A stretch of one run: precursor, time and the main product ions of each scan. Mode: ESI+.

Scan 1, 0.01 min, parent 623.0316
**abundant [>20%]** 393.964, 455.983, 475.990, 477.986, 540.004, 558.015, 623.032
**less abundant [5-20%]** 331.944, 413.971, 415.966

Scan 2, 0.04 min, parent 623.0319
**abundant [>20%]** 393.965, 455.983, 475.990, 477.986, 540.004, 558.015, 623.032
**less abundant [5-20%]** 331.944, 413.971, 415.967

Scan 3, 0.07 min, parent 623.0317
**abundant [>20%]** 393.964, 455.983, 475.990, 477.985, 540.004, 558.015, 623.031
**less abundant [5-20%]** 331.945, 413.970, 415.966

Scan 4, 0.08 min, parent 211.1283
**abundant [>20%]** 70.036, 86.070, 98.034, 114.067, 123.000, 138.106, 154.053, 183.131, 211.128
**less abundant [5-20%]** 155.134

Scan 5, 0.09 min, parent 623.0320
**abundant [>20%]** 393.964, 455.983, 475.990, 477.985, 540.004, 558.015, 623.031
**less abundant [5-20%]** 331.945, 413.971, 415.967

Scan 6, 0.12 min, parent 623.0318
**abundant [>20%]** 393.965, 455.984, 475.990, 477.986, 540.004, 558.015, 623.032
**less abundant [5-20%]** 331.945, 413.972, 415.967

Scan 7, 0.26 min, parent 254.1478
**abundant [>20%]** 125.048, 167.099, 195.096
**less abundant [5-20%]** 98.034, 194.112, 196.098, 254.148
**low abundance [<5%]** 70.036

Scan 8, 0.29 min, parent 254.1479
**abundant [>20%]** 125.048, 167.099, 195.096
**less abundant [5-20%]** 98.034, 194.112, 196.100, 254.148
**low abundance [<5%]** 70.036

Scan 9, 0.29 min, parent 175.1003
**abundant [>20%]** 70.036
**less abundant [5-20%]** 71.020, 84.054, 92.994, 98.949, 100.984, 116.047, 130.075, 148.989, 158.073

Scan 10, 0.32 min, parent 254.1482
**abundant [>20%]** 125.048, 167.099, 195.095
**less abundant [5-20%]** 70.036, 98.034, 194.113, 196.098, 197.110, 254.150
**low abundance [<5%]** 110.047

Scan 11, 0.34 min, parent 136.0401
**abundant [>20%]** 91.998, 119.012, 136.040
**less abundant [5-20%]** 94.014, 120.015
**low abundance [<5%]** 109.026

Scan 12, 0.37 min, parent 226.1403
**abundant [>20%]** 125.048, 154.054, 209.112
**less abundant [5-20%]** 70.036, 84.054, 112.052, 126.051, 153.046, 181.116, 210.115

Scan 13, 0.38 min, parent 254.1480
**abundant [>20%]** 125.048, 167.099, 195.096
**less abundant [5-20%]** 98.034, 166.115, 194.112, 196.099, 254.148

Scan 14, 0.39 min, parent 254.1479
**abundant [>20%]** 125.048, 167.099, 195.096
**less abundant [5-20%]** 98.034, 166.115, 194.111, 196.099, 254.147
**low abundance [<5%]** 122.074

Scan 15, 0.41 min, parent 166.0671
**abundant [>20%]** 103.029, 120.058
**less abundant [5-20%]** 77.010, 91.028, 93.043, 104.033, 121.061
**low abundance [<5%]** 79.027

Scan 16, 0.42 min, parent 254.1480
**abundant [>20%]** 125.048, 167.099, 195.096
**less abundant [5-20%]** 98.034, 194.112, 196.099, 254.148

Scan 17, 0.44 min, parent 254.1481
**abundant [>20%]** 125.048, 167.099, 195.096
**less abundant [5-20%]** 98.034, 194.112, 196.099, 254.148

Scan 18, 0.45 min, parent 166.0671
**abundant [>20%]** 103.029, 120.058
**less abundant [5-20%]** 91.028, 93.044, 121.061
**low abundance [<5%]** 79.027, 104.033

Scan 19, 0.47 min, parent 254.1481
**abundant [>20%]** 125.048, 167.099, 195.096
**less abundant [5-20%]** 98.034, 194.112, 196.099
**low abundance [<5%]** 254.148

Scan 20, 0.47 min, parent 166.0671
**abundant [>20%]** 103.029, 120.058
**less abundant [5-20%]** 91.028, 93.044, 121.061
**low abundance [<5%]** 79.026, 104.033

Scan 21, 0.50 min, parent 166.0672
**abundant [>20%]** 103.029, 120.058
**less abundant [5-20%]** 77.010, 79.027, 91.028, 93.044, 104.032, 121.061

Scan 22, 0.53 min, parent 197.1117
**abundant [>20%]** 70.036, 98.034, 98.949, 124.089, 132.936, 150.948, 154.053, 169.114, 197.112
**less abundant [5-20%]** 153.045

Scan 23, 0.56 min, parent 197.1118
**abundant [>20%]** 70.036, 98.034, 98.950, 124.088, 132.936, 150.948, 153.046, 154.054, 169.114, 197.111

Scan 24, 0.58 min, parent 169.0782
**abundant [>20%]** 70.036, 72.014, 96.055, 98.034, 169.078
**less abundant [5-20%]** 115.030, 134.037, 141.080, 152.049, 167.058

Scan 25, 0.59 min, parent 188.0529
**abundant [>20%]** 118.042, 143.051, 144.059, 146.040
**less abundant [5-20%]** 98.949, 115.031, 117.046, 142.044, 148.993, 170.041

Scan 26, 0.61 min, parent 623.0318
**abundant [>20%]** 393.964, 455.983, 475.990, 477.985, 540.004, 558.015, 623.032
**less abundant [5-20%]** 331.945, 413.971, 415.967

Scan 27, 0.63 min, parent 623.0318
**abundant [>20%]** 393.964, 455.983, 475.990, 477.985, 540.004, 558.015, 623.031
**less abundant [5-20%]** 331.945, 413.971, 415.967

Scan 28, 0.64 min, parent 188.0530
**abundant [>20%]** 91.028, 115.030, 118.042, 142.044, 143.052, 144.059, 146.039
**less abundant [5-20%]** 116.036, 117.035, 170.042

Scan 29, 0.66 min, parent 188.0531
**abundant [>20%]** 91.028, 115.030, 117.034, 118.042, 142.044, 143.052, 146.039
**less abundant [5-20%]** 116.037, 144.059, 170.042

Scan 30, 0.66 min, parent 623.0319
**abundant [>20%]** 393.964, 455.983, 475.990, 477.985, 540.004, 558.015, 623.032
**less abundant [5-20%]** 331.945, 413.972, 415.967

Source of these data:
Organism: Staphylococcus sp.
Mass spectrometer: impact HD
Run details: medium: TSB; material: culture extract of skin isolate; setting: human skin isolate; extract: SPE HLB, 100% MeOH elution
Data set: Human Skin Microbiome Isolates
